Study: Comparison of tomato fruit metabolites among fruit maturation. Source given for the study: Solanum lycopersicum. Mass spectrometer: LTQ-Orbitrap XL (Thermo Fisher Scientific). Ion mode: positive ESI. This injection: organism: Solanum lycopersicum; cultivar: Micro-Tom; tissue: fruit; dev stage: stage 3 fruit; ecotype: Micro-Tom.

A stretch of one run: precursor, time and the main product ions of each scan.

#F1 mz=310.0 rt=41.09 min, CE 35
119.1[1] / 123.8[1] / 233.9[1] / 241.0[1] / 249.0[1] / 249.7[1] / 252.0[1] / 263.8[1] / 265.0[1] / 266.0[1] / 267.0[1] / 267.7[1] / 268.7[1] / 281.9[1] / 282.9[1] / 290.8[1] / 292.0[1] / 292.9[1] / 297.7[1] / 301.1[1] / 309.6[100]

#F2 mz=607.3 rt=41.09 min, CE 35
607.0[100]

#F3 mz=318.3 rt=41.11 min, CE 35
300.6[1] / 317.9[100]

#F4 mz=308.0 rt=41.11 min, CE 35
104.9[1] / 112.0[1] / 210.8[1] / 222.8[1] / 231.0[1] / 248.7[1] / 265.7[1] / 271.9[1] / 280.0[1] / 287.4[1] / 307.6[100]

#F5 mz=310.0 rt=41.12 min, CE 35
123.0[1] / 155.9[1] / 249.0[1] / 251.1[1] / 251.9[1] / 263.7[1] / 266.3[1] / 267.7[1] / 279.9[1] / 281.8[1] / 289.1[1] / 291.9[1] / 292.8[1] / 309.6[100]

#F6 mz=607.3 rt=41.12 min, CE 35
607.0[100]

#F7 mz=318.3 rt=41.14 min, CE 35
300.9[1] / 318.0[100]

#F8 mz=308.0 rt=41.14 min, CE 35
307.7[100]

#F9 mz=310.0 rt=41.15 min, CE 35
108.9[1] / 166.8[1] / 169.0[1] / 181.0[1] / 189.8[1] / 203.8[1] / 232.8[1] / 245.9[1] / 251.8[1] / 267.8[1] / 268.7[1] / 274.0[1] / 281.7[1] / 291.9[1] / 292.8[1] / 299.8[1] / 309.6[100]

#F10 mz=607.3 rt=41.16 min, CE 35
607.0[100]

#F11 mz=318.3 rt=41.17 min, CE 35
300.8[1] / 318.0[100]

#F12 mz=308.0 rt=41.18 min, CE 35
153.8[1] / 168.9[1] / 192.0[1] / 272.8[1] / 279.8[1] / 286.7[1] / 289.9[1] / 290.7[1] / 298.0[1] / 298.8[1] / 307.6[100]

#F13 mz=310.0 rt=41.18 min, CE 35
148.9[2] / 160.9[3] / 166.8[7] / 251.1[3] / 263.8[27] / 266.8[44] / 275.0[3] / 279.9[13] / 282.0[3] / 282.8[6] / 290.8[4] / 292.0[100] / 293.0[20] / 294.7[11] / 300.9[8]

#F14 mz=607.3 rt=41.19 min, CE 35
607.0[100]

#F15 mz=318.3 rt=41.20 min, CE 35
300.9[1] / 317.9[100]

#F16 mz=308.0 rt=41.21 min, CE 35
193.9[1] / 202.8[1] / 234.9[1] / 246.8[1] / 261.7[1] / 263.9[1] / 279.9[1] / 281.9[1] / 286.7[1] / 289.7[1] / 290.7[1] / 296.1[1] / 298.7[1] / 307.6[100]

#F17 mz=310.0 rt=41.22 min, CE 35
120.8[7] / 168.1[3] / 170.9[5] / 176.9[8] / 185.8[6] / 221.8[3] / 242.1[9] / 245.0[7] / 260.9[14] / 265.1[23] / 265.9[6] / 274.9[15] / 289.1[42] / 290.0[5] / 291.1[20] / 292.0[100] / 292.8[43]

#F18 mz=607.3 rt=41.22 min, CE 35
607.0[100]

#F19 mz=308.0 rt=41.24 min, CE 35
176.9[1] / 231.7[1] / 234.9[1] / 249.1[1] / 250.1[1] / 266.7[1] / 272.1[1] / 272.8[1] / 276.7[1] / 287.0[1] / 289.7[1] / 290.8[1] / 307.6[100]

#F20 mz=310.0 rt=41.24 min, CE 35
123.8[1] / 151.0[1] / 152.8[1] / 170.0[1] / 251.9[1] / 261.1[1] / 263.9[1] / 265.9[1] / 273.8[1] / 279.9[1] / 281.8[1] / 282.8[1] / 288.9[1] / 289.8[1] / 290.9[1] / 291.9[1] / 292.7[1] / 309.7[100]

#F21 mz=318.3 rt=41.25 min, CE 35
300.8[2] / 318.0[100]

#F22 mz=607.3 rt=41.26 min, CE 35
607.0[100]

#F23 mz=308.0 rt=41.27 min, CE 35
114.9[6] / 123.9[12] / 171.0[7] / 230.0[4] / 246.8[4] / 247.8[9] / 248.9[22] / 250.0[9] / 264.9[2] / 272.7[40] / 277.8[7] / 278.9[11] / 279.8[22] / 281.0[8] / 284.8[10] / 289.0[3] / 289.8[55] / 290.8[100] / 295.8[13]

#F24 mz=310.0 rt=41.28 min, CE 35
122.9[18] / 181.9[5] / 196.8[6] / 198.2[6] / 236.0[3] / 238.8[3] / 241.1[4] / 249.9[7] / 252.0[10] / 266.3[9] / 268.7[54] / 283.1[6] / 283.8[8] / 289.3[22] / 291.1[37] / 291.9[100] / 292.9[55] / 293.8[7] / 294.7[3]

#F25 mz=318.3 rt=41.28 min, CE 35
300.1[1] / 300.9[1] / 317.9[100]

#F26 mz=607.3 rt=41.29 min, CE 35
607.0[100]

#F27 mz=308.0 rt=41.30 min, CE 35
146.1[1] / 152.9[1] / 176.8[1] / 179.9[1] / 229.1[1] / 233.8[1] / 249.9[1] / 251.7[1] / 261.8[1] / 263.9[1] / 279.9[1] / 285.0[1] / 289.8[1] / 290.8[1] / 291.8[1] / 307.6[100]

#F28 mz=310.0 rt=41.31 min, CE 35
151.8[1] / 219.9[1] / 221.9[1] / 223.8[1] / 228.8[1] / 232.0[1] / 249.8[1] / 250.9[1] / 251.8[1] / 263.9[1] / 274.2[1] / 281.8[1] / 283.8[1] / 291.1[1] / 291.9[1] / 293.1[1] / 300.3[1] / 309.6[100]

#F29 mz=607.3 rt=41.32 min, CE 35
607.0[100]

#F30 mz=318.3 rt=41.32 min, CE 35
300.7[2] / 317.9[100]

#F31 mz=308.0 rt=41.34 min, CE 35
180.8[1] / 187.0[1] / 222.9[1] / 233.9[1] / 250.8[1] / 254.8[1] / 260.8[1] / 262.9[1] / 266.7[1] / 279.7[1] / 287.1[1] / 289.0[1] / 289.8[1] / 290.8[1] / 307.6[100]

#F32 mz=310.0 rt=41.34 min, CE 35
122.8[1] / 129.8[1] / 160.0[1] / 177.9[1] / 182.0[1] / 184.8[1] / 193.8[1] / 195.9[1] / 196.8[1] / 197.8[1] / 198.8[1] / 210.8[1] / 234.7[1] / 268.8[1] / 281.8[1] / 291.7[1] / 299.8[1] / 307.7[1] / 309.6[100]

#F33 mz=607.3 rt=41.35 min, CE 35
607.0[100]

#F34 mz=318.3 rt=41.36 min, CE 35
300.7[3] / 318.0[100]

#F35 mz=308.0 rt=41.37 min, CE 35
114.9[1] / 138.9[1] / 142.8[1] / 171.9[1] / 230.9[1] / 233.9[1] / 247.8[1] / 248.8[1] / 258.8[1] / 261.9[1] / 266.9[1] / 271.1[1] / 272.2[1] / 279.9[1] / 287.3[1] / 287.9[1] / 289.8[1] / 290.8[1] / 295.3[1] / 307.7[100]

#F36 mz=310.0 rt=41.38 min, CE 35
178.1[1] / 191.0[1] / 241.9[1] / 249.0[1] / 263.8[1] / 267.7[1] / 273.7[1] / 281.9[1] / 290.0[1] / 291.8[1] / 292.9[1] / 301.3[1] / 309.6[100]

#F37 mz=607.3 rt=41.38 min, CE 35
607.0[100]

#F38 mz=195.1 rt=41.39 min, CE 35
176.9[1] / 194.7[100]

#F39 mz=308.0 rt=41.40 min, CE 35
137.9[1] / 180.9[1] / 182.9[1] / 230.7[1] / 248.9[1] / 253.8[1] / 272.1[1] / 272.8[1] / 280.7[1] / 289.8[1] / 307.6[100]

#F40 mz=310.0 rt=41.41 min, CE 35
183.9[1] / 204.2[1] / 235.9[1] / 239.8[1] / 249.9[1] / 261.0[1] / 264.0[1] / 275.0[1] / 281.8[1] / 286.7[1] / 289.7[1] / 291.8[1] / 294.9[1] / 309.6[100]

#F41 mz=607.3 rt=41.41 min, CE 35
607.0[100]

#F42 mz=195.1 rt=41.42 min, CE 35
194.7[100]

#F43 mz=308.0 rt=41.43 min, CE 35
165.0[1] / 180.9[1] / 202.2[1] / 208.8[1] / 233.9[1] / 248.8[1] / 250.0[1] / 262.0[1] / 263.9[1] / 273.2[1] / 289.8[1] / 291.0[1] / 307.6[100]

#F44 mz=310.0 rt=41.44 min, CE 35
160.9[1] / 168.2[1] / 195.8[1] / 209.8[1] / 218.0[1] / 239.8[1] / 249.8[1] / 251.9[1] / 263.8[1] / 264.8[1] / 273.8[1] / 278.0[1] / 282.1[1] / 289.2[1] / 291.2[1] / 292.0[1] / 293.0[1] / 309.7[100]

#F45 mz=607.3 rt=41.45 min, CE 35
607.1[100]

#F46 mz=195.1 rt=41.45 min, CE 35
123.0[1] / 151.0[1] / 194.7[100]

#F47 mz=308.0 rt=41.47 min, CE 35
94.9[1] / 96.9[1] / 108.9[1] / 161.8[1] / 199.9[1] / 225.8[1] / 247.8[1] / 249.0[1] / 266.7[1] / 269.8[1] / 272.9[1] / 275.3[1] / 279.9[1] / 289.8[1] / 290.8[1] / 292.9[1] / 298.0[1] / 298.9[1] / 307.6[100]

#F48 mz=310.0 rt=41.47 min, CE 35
178.1[1] / 202.8[1] / 246.2[1] / 249.0[1] / 264.0[1] / 264.8[1] / 265.8[1] / 268.8[1] / 269.7[1] / 274.9[1] / 281.8[1] / 288.9[1] / 291.7[1] / 292.8[1] / 309.6[100]

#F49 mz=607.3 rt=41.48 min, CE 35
607.0[100]

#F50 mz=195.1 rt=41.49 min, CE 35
113.0[15] / 135.0[37] / 176.9[100]

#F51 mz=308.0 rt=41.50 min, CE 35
307.7[100]

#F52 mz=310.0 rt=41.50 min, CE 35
182.8[1] / 225.8[1] / 235.2[1] / 241.8[1] / 249.8[1] / 263.7[1] / 267.1[1] / 267.8[1] / 268.7[1] / 274.1[1] / 280.0[1] / 281.7[1] / 283.0[1] / 288.9[1] / 289.7[1] / 291.0[1] / 291.8[1] / 292.8[1] / 294.9[1] / 301.1[1] / 305.2[1] / 309.6[100]

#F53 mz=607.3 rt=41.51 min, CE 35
607.0[100]

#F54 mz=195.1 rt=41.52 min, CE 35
151.0[68] / 152.8[100] / 174.1[54]

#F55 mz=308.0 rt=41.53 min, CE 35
181.0[1] / 233.9[1] / 244.9[1] / 263.0[1] / 265.7[1] / 272.0[1] / 279.9[1] / 280.8[1] / 288.0[1] / 290.0[1] / 290.9[1] / 307.7[100]

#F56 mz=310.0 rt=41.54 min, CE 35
155.9[1] / 177.9[1] / 183.1[1] / 238.7[1] / 239.9[1] / 248.9[1] / 249.9[1] / 264.1[1] / 282.7[1] / 289.3[1] / 291.9[1] / 292.7[1] / 305.3[1] / 309.6[100]

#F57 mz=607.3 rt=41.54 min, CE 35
607.0[100]

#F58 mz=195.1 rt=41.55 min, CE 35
153.9[1] / 166.8[1] / 177.0[1] / 194.7[100]

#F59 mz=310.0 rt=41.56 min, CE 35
168.9[1] / 245.8[1] / 247.7[1] / 249.9[1] / 250.8[1] / 252.1[1] / 264.9[1] / 268.8[1] / 272.7[1] / 281.7[1] / 288.7[1] / 290.1[1] / 291.8[1] / 292.9[1] / 301.0[1] / 309.6[100]

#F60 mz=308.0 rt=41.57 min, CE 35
138.9[1] / 233.8[1] / 235.0[1] / 249.9[1] / 266.8[1] / 272.8[1] / 290.7[1] / 298.8[1] / 307.6[100]
